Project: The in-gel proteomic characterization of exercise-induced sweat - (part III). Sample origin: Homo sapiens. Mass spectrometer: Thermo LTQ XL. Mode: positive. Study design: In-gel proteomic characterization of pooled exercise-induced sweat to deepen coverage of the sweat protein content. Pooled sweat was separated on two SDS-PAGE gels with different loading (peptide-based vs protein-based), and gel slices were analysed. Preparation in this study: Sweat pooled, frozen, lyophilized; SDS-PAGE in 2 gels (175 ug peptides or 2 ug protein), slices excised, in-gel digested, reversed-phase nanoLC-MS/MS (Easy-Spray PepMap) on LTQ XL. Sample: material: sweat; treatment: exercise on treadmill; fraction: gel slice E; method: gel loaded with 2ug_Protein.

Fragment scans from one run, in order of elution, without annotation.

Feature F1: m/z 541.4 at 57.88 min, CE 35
174.4 <21>;
175.1 <74>;
233.1 <99>;
251.2 <14>;
290.8 <53>;
349.1 <32>;
352.3 <19>;
356.3 <61>;
397.4 <14>;
405.1 <16>;
406.7 <33>;
427.1 <27>;
443.8 <19>;
445.4 <13>;
461.1 <17>;
469.4 <20>;
477.2 <19>;
482.0 <20>;
483.1 <26>;
497.0 <29>;
503.1 <14>;
505.2 <30>;
512.7 <23>;
516.0 <20>;
521.1 <22>;
522.4 <54>;
523.2 <100>;
524.3 <30>

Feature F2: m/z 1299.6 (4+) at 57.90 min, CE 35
1031.9 <58>;
1059.3 <54>;
1118.7 <51>;
1123.1 <49>;
1171.7 <100>;
1185.3 <66>;
1206.5 <56>;
1226.6 <55>;
1236.9 <63>;
1265.3 <63>;
1275.5 <59>;
1277.6 <65>;
1363.4 <99>;
1377.0 <54>;
1382.8 <97>;
1429.6 <52>;
1449.3 <50>;
1460.9 <58>;
1508.3 <97>;
1564.7 <68>;
1577.7 <65>;
1579.6 <54>;
1586.4 <78>;
1657.4 <60>;
1685.1 <62>;
1719.2 <58>;
1743.4 <67>;
1891.3 <71>

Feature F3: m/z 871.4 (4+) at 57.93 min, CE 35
544.6 <43>;
627.5 <18>;
680.8 <17>;
707.6 <21>;
736.4 <25>;
757.2 <18>;
760.5 <24>;
786.1 <19>;
797.6 <26>;
799.1 <92>;
829.5 <19>;
843.8 <22>;
849.8 <38>;
852.6 <50>;
853.5 <53>;
861.9 <38>;
898.1 <17>;
950.7 <21>;
971.3 <18>;
1055.7 <36>;
1087.6 <100>;
1112.8 <16>;
1113.5 <16>;
1148.6 <21>;
1149.3 <17>;
1159.8 <16>;
1198.2 <93>;
1198.8 <19>

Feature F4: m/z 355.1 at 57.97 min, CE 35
267.0 <100>;
284.8 <16>;
336.3 <5>;
337.2 <6>;
339.2 <5>

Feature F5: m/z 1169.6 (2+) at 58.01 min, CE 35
469.3 <8>;
903.7 <6>;
912.5 <24>;
939.3 <5>;
962.1 <9>;
1014.1 <5>;
1029.6 <6>;
1052.8 <10>;
1069.9 <10>;
1106.0 <6>;
1109.7 <5>;
1115.1 <6>;
1120.7 <100>;
1121.7 <17>;
1125.7 <7>;
1138.6 <12>;
1139.4 <5>;
1151.1 <14>;
1151.8 <11>;
1196.5 <6>;
1200.9 <6>;
1379.8 <5>;
1380.5 <12>;
1381.5 <5>;
1406.0 <5>;
1467.4 <6>;
1824.0 <5>;
1869.7 <10>

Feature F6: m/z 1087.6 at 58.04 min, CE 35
360.2 <3>;
368.2 <9>;
453.1 <2>;
464.4 <2>;
481.2 <13>;
560.4 <5>;
564.3 <3>;
582.4 <5>;
710.5 <6>;
711.4 <2>;
727.5 <16>;
728.5 <100>;
812.5 <4>;
823.6 <3>;
840.6 <19>;
843.5 <5>;
923.5 <4>;
941.6 <5>;
959.7 <4>;
1051.3 <2>;
1068.8 <3>;
1069.7 <12>;
1070.6 <3>

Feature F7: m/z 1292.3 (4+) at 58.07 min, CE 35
965.0 <28>;
976.7 <26>;
990.9 <25>;
1019.1 <36>;
1115.8 <25>;
1132.5 <31>;
1160.7 <36>;
1161.9 <32>;
1162.8 <28>;
1235.6 <30>;
1243.2 <53>;
1264.7 <37>;
1271.0 <27>;
1273.6 <100>;
1274.6 <76>;
1331.8 <42>;
1336.9 <29>;
1406.8 <24>;
1476.3 <26>;
1512.2 <34>;
1543.4 <33>;
1564.8 <40>;
1576.8 <41>;
1593.3 <40>;
1620.3 <49>;
1681.2 <27>;
1728.4 <39>;
1774.7 <29>

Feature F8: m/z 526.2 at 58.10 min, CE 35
221.0 <3>;
340.2 <100>;
341.2 <18>;
354.2 <4>;
355.2 <2>;
356.2 <4>;
407.1 <3>

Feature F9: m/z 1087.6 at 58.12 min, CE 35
360.3 <2>;
368.2 <8>;
393.1 <3>;
453.4 <3>;
463.2 <2>;
464.3 <3>;
472.3 <3>;
481.4 <13>;
560.5 <4>;
564.4 <3>;
582.5 <4>;
599.3 <3>;
710.4 <6>;
727.3 <15>;
728.5 <100>;
823.4 <3>;
840.6 <19>;
843.5 <8>;
923.6 <4>;
941.4 <13>;
959.5 <5>;
986.9 <2>;
1069.6 <16>;
1070.5 <6>

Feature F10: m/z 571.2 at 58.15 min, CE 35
541.3 <100>;
552.8 <4>;
553.4 <5>

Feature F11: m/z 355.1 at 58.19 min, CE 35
132.1 <6>;
193.0 <14>;
194.1 <6>;
195.0 <5>;
208.1 <9>;
220.1 <6>;
221.1 <28>;
222.1 <12>;
234.2 <8>;
235.2 <19>;
237.2 <100>;
248.2 <4>;
263.2 <28>;
267.0 <97>;
285.1 <16>;
297.3 <4>;
311.2 <7>;
312.2 <11>;
313.2 <34>;
325.2 <6>;
326.2 <22>;
327.2 <13>;
328.2 <5>;
336.3 <6>;
337.2 <10>;
339.2 <11>;
340.3 <20>;
341.3 <39>

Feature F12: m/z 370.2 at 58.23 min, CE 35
193.1 <15>;
194.1 <12>;
195.1 <8>;
208.1 <12>;
220.1 <11>;
222.1 <10>;
235.1 <50>;
236.2 <15>;
237.2 <100>;
238.2 <10>;
277.2 <32>;
281.1 <9>;
282.1 <8>;
312.1 <7>;
313.2 <32>;
325.3 <10>;
326.3 <16>;
327.4 <10>;
328.4 <13>;
329.3 <8>;
340.3 <17>;
341.3 <19>;
351.3 <21>;
352.3 <19>;
353.2 <10>;
354.3 <7>;
355.3 <29>;
356.3 <7>
